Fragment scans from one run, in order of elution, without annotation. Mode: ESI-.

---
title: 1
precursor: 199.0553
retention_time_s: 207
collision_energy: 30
mz: [59.016]
rel: [10000]

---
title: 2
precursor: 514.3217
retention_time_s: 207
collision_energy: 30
mz: [426.306, 470.251, 470.295, 484.316]
rel: [1777, 1120, 10000, 1895]

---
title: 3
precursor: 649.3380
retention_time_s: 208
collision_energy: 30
mz: [235.076, 251.189, 251.200, 397.129, 415.140]
rel: [2137, 589, 2062, 10000, 1893]

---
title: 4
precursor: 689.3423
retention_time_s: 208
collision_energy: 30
mz: [275.195, 689.340]
rel: [4739, 10000]

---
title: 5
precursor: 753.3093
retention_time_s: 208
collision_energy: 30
mz: [397.134, 437.113, 693.272, 699.336, 753.300]
rel: [2751, 2888, 10000, 913, 3789]

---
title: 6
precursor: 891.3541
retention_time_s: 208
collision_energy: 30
mz: [216.999, 453.063, 711.265, 711.301, 771.309]
rel: [2122, 1226, 5376, 8066, 10000]

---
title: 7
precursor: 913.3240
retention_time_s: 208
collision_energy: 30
mz: [535.060, 853.292]
rel: [2640, 10000]

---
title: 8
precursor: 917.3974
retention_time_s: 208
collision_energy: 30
mz: [216.039, 243.038, 857.267]
rel: [6284, 10000, 2505]

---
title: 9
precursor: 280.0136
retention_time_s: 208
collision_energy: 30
mz: [61.989, 79.957, 122.024]
rel: [10000, 947, 5845]

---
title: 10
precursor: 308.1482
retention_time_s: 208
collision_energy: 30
mz: [76.986]
rel: [10000]

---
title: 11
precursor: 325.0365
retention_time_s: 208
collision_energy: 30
mz: [151.021, 167.020, 298.022]
rel: [5693, 2996, 10000]

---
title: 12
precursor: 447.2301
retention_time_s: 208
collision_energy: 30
mz: [61.989]
rel: [10000]

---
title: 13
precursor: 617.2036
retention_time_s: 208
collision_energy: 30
mz: [556.974, 585.143, 585.171, 585.188]
rel: [4336, 6665, 2222, 10000]

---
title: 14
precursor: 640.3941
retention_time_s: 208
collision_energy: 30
mz: [640.310, 640.393]
rel: [357, 10000]

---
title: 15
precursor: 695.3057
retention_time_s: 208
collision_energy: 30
mz: [397.141, 419.105, 695.313]
rel: [10000, 3425, 8823]

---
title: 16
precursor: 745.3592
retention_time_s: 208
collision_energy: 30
mz: [287.195, 287.210, 397.137, 415.147, 685.286, 685.342]
rel: [427, 640, 8276, 10000, 659, 659]

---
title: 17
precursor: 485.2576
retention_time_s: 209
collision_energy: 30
mz: [130.091, 221.265, 222.072, 224.280, 224.892, 225.799, 225.947, 227.052, 228.152, 228.906, 343.034, 485.252]
rel: [2761, 3601, 3608, 4531, 5444, 1819, 5913, 912, 3657, 4121, 5605, 10000]

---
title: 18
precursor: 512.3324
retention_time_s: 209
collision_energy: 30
mz: [61.988, 451.277]
rel: [823, 10000]

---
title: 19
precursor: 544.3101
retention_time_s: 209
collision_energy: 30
mz: [293.176, 485.234]
rel: [10000, 6226]

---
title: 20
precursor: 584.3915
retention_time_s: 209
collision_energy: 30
mz: [510.356]
rel: [10000]

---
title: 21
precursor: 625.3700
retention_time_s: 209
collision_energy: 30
mz: [143.035, 227.199, 253.091, 305.096, 397.133]
rel: [1161, 2440, 2318, 2262, 10000]

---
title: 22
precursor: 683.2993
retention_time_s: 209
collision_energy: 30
mz: [556.986]
rel: [10000]

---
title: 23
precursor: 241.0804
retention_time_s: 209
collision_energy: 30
mz: [59.014, 87.006, 110.060, 114.975, 158.964, 197.125]
rel: [4377, 3987, 4482, 1527, 7183, 10000]

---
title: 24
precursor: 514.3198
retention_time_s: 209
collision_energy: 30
mz: [186.125, 256.196, 470.292]
rel: [1411, 342, 10000]

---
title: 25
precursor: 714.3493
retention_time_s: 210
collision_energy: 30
mz: [61.989, 255.234, 256.234, 397.132, 398.115, 398.137, 415.133, 415.158, 416.155, 436.280, 654.374, 714.349]
rel: [1429, 2343, 1340, 8066, 836, 4875, 3271, 2275, 3276, 2041, 10000, 1865]

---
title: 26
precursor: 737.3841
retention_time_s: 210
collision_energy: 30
mz: [61.988, 119.034, 277.220, 278.215, 279.226, 397.130, 398.129, 399.139, 415.153, 677.342, 677.369]
rel: [7437, 323, 328, 411, 1565, 10000, 2361, 591, 1506, 513, 6797]

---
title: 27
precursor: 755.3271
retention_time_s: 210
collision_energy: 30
mz: [437.110, 439.115, 695.271, 695.315, 695.355, 737.287]
rel: [543, 453, 628, 10000, 1141, 470]

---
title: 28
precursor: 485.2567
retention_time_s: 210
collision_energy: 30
mz: [110.027, 201.022, 300.153, 343.025]
rel: [3363, 10000, 4444, 8910]

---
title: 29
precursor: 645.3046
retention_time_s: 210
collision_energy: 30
mz: [397.135]
rel: [10000]

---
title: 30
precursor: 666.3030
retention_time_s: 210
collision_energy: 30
mz: [557.281, 563.280, 563.297, 593.292, 616.014]
rel: [692, 7656, 6265, 10000, 1455]

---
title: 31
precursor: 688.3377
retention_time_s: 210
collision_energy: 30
mz: [61.990, 143.039, 415.161, 688.331]
rel: [5625, 1140, 1942, 10000]

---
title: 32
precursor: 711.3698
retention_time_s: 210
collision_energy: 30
mz: [61.990, 143.033, 253.213, 305.080, 397.136, 415.144, 651.353, 711.363]
rel: [629, 319, 509, 558, 10000, 3203, 3943, 426]

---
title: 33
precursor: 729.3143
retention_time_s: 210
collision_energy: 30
mz: [331.198, 419.096, 437.113, 593.281, 593.304, 669.262, 669.299, 669.325, 711.398]
rel: [1919, 3596, 1470, 856, 2568, 2727, 10000, 4092, 4685]

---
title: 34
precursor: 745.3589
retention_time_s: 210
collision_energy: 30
mz: [275.201, 287.206, 397.126, 397.145, 415.133, 415.149, 673.329, 685.283]
rel: [1281, 1309, 7690, 10000, 2360, 6294, 4006, 5054]

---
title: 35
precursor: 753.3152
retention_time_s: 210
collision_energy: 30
mz: [437.116, 693.276, 693.316]
rel: [10000, 2798, 4897]

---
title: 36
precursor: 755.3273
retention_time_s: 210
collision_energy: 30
mz: [397.132, 419.121, 439.118, 673.369, 695.316, 695.854]
rel: [876, 1059, 542, 537, 10000, 546]

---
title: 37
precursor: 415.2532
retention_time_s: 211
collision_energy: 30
mz: [59.015, 61.989, 89.027, 161.045, 174.992, 314.968, 371.235]
rel: [5981, 7490, 1632, 2196, 2289, 9209, 10000]

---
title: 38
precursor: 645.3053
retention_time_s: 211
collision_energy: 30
mz: [208.879, 415.145]
rel: [2026, 10000]

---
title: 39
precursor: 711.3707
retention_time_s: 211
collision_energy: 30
mz: [61.990, 235.084, 253.215, 397.132, 415.146, 651.354, 673.354]
rel: [408, 397, 428, 10000, 2810, 3999, 376]

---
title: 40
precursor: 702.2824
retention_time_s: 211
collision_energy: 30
mz: [563.285, 593.283, 593.313, 666.299, 666.334]
rel: [3389, 10000, 1305, 4607, 3687]

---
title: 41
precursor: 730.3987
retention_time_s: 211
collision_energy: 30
mz: [594.294, 667.310, 670.292, 700.405, 730.390]
rel: [9434, 10000, 4010, 6148, 6276]

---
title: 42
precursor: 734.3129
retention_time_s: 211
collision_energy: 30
mz: [61.988, 275.199, 275.209, 276.201, 397.134, 398.139, 415.153, 416.149, 674.325, 674.346]
rel: [767, 982, 345, 1504, 10000, 7266, 3411, 1653, 1097, 2256]

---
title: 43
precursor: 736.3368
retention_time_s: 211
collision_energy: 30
mz: [61.989, 397.129, 398.142, 399.146, 400.134, 416.148, 676.358, 736.339]
rel: [10000, 822, 822, 865, 371, 378, 965, 1006]

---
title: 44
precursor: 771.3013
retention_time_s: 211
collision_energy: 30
mz: [453.092, 711.297]
rel: [1023, 10000]

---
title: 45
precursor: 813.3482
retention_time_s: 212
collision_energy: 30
mz: [141.018, 415.135, 437.109, 497.129, 693.286, 693.296, 813.359]
rel: [3550, 1218, 10000, 1333, 9443, 3149, 1705]

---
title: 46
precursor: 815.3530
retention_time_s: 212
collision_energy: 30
mz: [141.015, 141.024, 357.198, 397.139, 437.124, 673.353, 695.292, 695.315, 755.293, 755.346]
rel: [516, 860, 410, 865, 908, 751, 3245, 10000, 1791, 995]

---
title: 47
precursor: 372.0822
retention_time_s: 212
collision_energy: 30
mz: [59.016, 61.987, 124.038, 131.084, 139.036, 156.029, 182.040, 248.983]
rel: [2502, 10000, 3628, 1865, 961, 1017, 4397, 2571]

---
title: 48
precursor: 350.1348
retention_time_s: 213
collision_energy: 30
mz: [172.114]
rel: [10000]

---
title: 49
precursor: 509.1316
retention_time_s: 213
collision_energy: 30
mz: [61.992, 70.029, 120.016, 148.007, 265.141, 383.028]
rel: [1245, 793, 2078, 10000, 2573, 1237]

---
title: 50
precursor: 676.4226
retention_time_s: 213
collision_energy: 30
mz: [72.992, 275.217, 347.256, 365.261, 365.281, 374.988, 379.288, 398.121, 439.307, 513.303, 513.332, 539.311, 539.335, 580.397, 584.374, 598.400, 602.376, 602.403, 640.365]
rel: [1473, 424, 8330, 2441, 977, 989, 497, 765, 1071, 5210, 869, 5044, 1187, 2001, 4324, 10000, 941, 470, 1293]

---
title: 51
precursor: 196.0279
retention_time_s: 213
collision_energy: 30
mz: [58.030, 59.014, 79.958, 80.966, 100.043, 115.974, 136.994, 154.019, 196.024]
rel: [323, 3398, 10000, 2338, 530, 457, 2793, 2040, 1855]

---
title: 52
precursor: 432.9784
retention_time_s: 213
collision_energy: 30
mz: [148.046, 216.998, 256.987, 372.954]
rel: [3252, 2625, 10000, 9468]

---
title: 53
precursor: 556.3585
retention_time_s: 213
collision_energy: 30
mz: [474.980, 482.325]
rel: [536, 10000]

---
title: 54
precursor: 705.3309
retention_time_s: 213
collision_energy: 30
mz: [71.015, 161.055, 235.082, 247.168, 397.129, 397.149, 415.146, 645.280, 645.319, 667.321]
rel: [403, 1213, 1466, 2629, 10000, 5239, 9492, 1821, 2732, 617]

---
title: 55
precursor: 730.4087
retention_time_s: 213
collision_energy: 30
mz: [670.264, 670.300, 700.406, 700.436, 730.417]
rel: [786, 1730, 643, 804, 10000]

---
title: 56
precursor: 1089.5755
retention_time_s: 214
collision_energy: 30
mz: [1089.582, 1089.690, 1089.713]
rel: [10000, 125, 94]

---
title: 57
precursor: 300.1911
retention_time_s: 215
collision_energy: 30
mz: [45.992, 59.014, 60.018, 61.988, 130.088, 143.118, 169.103, 174.016, 202.023, 218.001, 224.029]
rel: [1551, 2343, 2953, 4500, 10000, 1823, 4461, 2011, 3249, 6751, 6844]

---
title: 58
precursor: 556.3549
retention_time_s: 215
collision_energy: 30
mz: [482.321]
rel: [10000]

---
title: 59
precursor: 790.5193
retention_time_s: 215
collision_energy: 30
mz: [241.008, 670.311, 790.527]
rel: [185, 185, 10000]

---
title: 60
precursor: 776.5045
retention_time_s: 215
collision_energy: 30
mz: [241.010, 776.509]
rel: [87, 10000]

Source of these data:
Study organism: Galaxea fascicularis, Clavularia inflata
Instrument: ABI Sciex 6600 TripleTOF
Study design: Two symbiotic corals, the stony coral Galaxea fascicularis and the soft coral Clavularia inflata, were exposed to acute heat stress (33 °C for 72 h) or kept at 27 °C. Whole holobiont metabolomes were compared to identify lineage-specific thermal responses.
This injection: material: whole coral holobiont; method: HILIC, negative mode; treatment: heat stress (33 °C); time: 72 h; chromatography: HILIC; ACQUITY UPLC BEH Amide (100 x 2.1mm,1.7um)
Project: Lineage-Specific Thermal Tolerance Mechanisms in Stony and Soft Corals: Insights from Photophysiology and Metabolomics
